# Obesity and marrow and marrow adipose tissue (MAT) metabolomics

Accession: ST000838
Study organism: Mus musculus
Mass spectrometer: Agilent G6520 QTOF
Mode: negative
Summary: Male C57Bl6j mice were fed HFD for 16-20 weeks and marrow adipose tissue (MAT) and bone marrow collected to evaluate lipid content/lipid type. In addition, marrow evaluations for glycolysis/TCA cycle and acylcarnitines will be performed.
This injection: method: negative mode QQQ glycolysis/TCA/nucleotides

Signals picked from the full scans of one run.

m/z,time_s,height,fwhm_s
481.282,201,1.6e4,15
187.133,201,1.3e4,19
352.087,202,1.4e4,17
597.305,203,2.5e4,15
286.146,203,1.0e4,14
366.109,203,1.0e4,35
619.290,204,7.3e4,14
221.082,204,2.9e4,17
217.031,205,8.3e4,52
367.107,205,4.1e4,31
429.302,205,1.0e4,16
425.183,205,7.9e3,15
215.033,205,2.4e5,47
242.080,205,1.8e4,82
241.088,205,1.8e4,15
571.290,205,1.2e4,16
167.107,205,9.7e3,22
595.290,206,3.5e4,14
498.291,207,4.0e4,15
449.255,209,3.7e4,15
165.088,210,4.6e4,19
344.136,210,1.3e4,16
147.046,210,9.1e3,30
212.003,211,2.9e5,9
129.056,211,1.9e5,18
143.107,211,5.3e4,18
233.014,211,7.4e3,13
164.072,212,1.8e5,29
230.013,212,5.0e4,14
292.077,213,2.6e4,48
387.185,214,1.4e4,17
385.170,215,2.4e4,15
148.044,216,1.9e4,33
141.092,217,8.9e3,17
159.103,219,8.7e3,17
115.045,220,1.5e4,7
383.149,220,1.2e4,12
137.024,225,8.0e4,14
446.292,225,8.3e3,21
261.044,225,7.5e3,20
196.074,226,7.8e3,68
203.083,227,2.1e5,21
222.992,227,8.3e3,13
331.174,228,1.5e4,6
115.062,228,1.4e4,12
146.082,229,1.7e4,73
514.287,229,8.5e3,14
131.072,230,1.4e4,11
465.251,230,1.3e4,15
294.067,230,1.2e4,32
246.008,231,1.3e4,12
182.046,232,2.2e4,11
170.074,233,1.5e4,10
520.290,233,1.4e4,10
511.303,233,1.4e4,9
448.308,234,2.9e5,10
217.087,234,2.3e4,11
185.098,234,1.1e4,11
199.077,234,9.3e3,11
506.267,234,8.9e3,10
114.056,235,1.0e5,57
377.087,235,6.9e3,80
508.278,236,1.2e4,10
177.128,236,7.0e3,7
117.057,237,7.1e4,6
391.285,237,3.8e4,9
197.067,237,1.9e4,18
427.261,237,1.2e4,8
101.060,238,1.1e4,7
241.119,239,2.1e4,7
158.061,240,1.6e4,30
135.031,241,3.5e4,20
178.051,243,5.2e4,14
263.104,244,1.0e5,8
343.031,244,1.0e4,7
124.992,248,9.5e3,8
130.073,248,7.0e3,7
103.040,249,2.8e4,9
464.303,249,1.8e4,10
508.288,249,1.1e4,15
189.034,254,7.7e3,8
247.041,254,7.4e3,35
268.801,258,9.9e3,7
180.066,260,3.6e4,12
256.851,262,7.4e3,18
246.982,266,1.1e4,17
304.940,266,7.3e3,23
124.007,267,2.1e4,123
328.984,267,8.8e3,17
170.045,267,6.8e3,23
345.015,268,8.9e3,21
410.988,268,6.7e3,17
141.017,269,1.1e5,27
59.014,269,2.0e4,28
116.972,271,3.3e4,59
305.023,271,1.2e4,26
118.051,271,1.1e4,22
387.026,272,8.5e3,25
362.982,273,7.1e3,37
118.969,275,1.2e4,58
171.027,276,4.6e4,36
193.008,276,1.0e4,38
275.013,276,8.1e3,29
186.045,277,1.9e4,22
187.042,278,7.4e4,22
298.989,279,1.0e4,19
221.012,280,5.5e4,18
201.038,281,4.4e4,31
89.025,281,1.5e4,38
280.979,281,7.2e3,41
203.022,283,9.2e3,43
250.835,310,7.3e3,95
178.051,370,7.3e3,75
145.062,392,5.4e4,76
800.417,403,1.0e4,127
734.471,404,1.6e4,135
740.461,404,8.0e3,133
824.406,407,1.2e4,127
882.365,407,1.2e4,130
737.466,407,1.0e4,126
738.464,408,1.6e4,134
1115.212,409,7.0e3,135
1117.205,410,7.2e3,131
646.536,410,7.1e3,124
885.361,410,6.9e3,129
618.552,412,2.5e4,116
796.423,413,3.9e4,125
620.549,413,2.3e4,121
1116.201,413,7.5e3,132
768.444,413,6.7e3,126
502.634,414,3.7e4,121
94.925,414,3.0e4,154
150.887,414,2.4e4,134
764.450,414,1.1e4,125
1145.180,414,8.9e3,118
682.502,414,7.6e3,123
324.763,415,1.4e4,114
884.362,415,8.7e3,126
966.310,415,7.2e3,129
972.298,416,1.4e4,130
795.426,416,1.3e4,130
913.341,416,8.9e3,132
1058.240,416,7.9e3,127
856.380,417,1.0e4,126
498.640,417,1.0e4,122
1147.176,417,8.2e3,116
1024.269,419,6.8e3,127
648.531,420,1.3e4,122
766.447,420,1.2e4,125
1032.253,420,1.0e4,121
971.301,420,9.4e3,126
880.371,420,7.9e3,130
678.508,421,2.7e4,126
210.843,421,1.4e4,130
616.555,421,1.3e4,125
735.471,421,9.8e3,127
969.304,421,8.9e3,131
851.390,421,8.0e3,129
448.669,421,7.8e3,116
1056.246,421,7.0e3,115
1084.232,421,6.7e3,132
674.516,422,1.0e4,129
767.445,422,1.0e4,120
1027.264,422,7.1e3,126
506.628,423,1.3e4,122
1057.244,423,7.8e3,121
621.548,423,6.9e3,111
560.593,424,4.0e4,116
676.511,424,2.3e4,127
1028.260,424,1.9e4,122
1030.256,424,1.7e4,121
649.529,424,1.3e4,116
825.405,424,1.1e4,129
881.368,424,9.9e3,129
619.551,424,9.6e3,108
792.429,425,3.1e4,126
736.467,425,2.2e4,133
272.796,425,2.0e4,120
970.301,425,1.9e4,122
852.386,425,1.8e4,126
968.305,425,1.4e4,133
1026.263,425,1.4e4,126
765.448,425,1.3e4,124
1086.222,425,1.2e4,123
910.346,425,1.2e4,131
556.599,425,8.9e3,117
942.321,425,8.6e3,125
1090.214,425,7.8e3,114
763.451,425,7.3e3,125
1059.240,425,7.3e3,129
270.799,426,6.2e4,121
442.678,426,2.7e4,119
446.672,426,1.9e4,122
384.719,426,1.5e4,115
622.546,426,1.4e4,122
1146.177,426,1.2e4,111
823.408,426,1.2e4,126
999.283,426,9.3e3,122
940.324,426,8.8e3,129
939.328,426,7.3e3,123
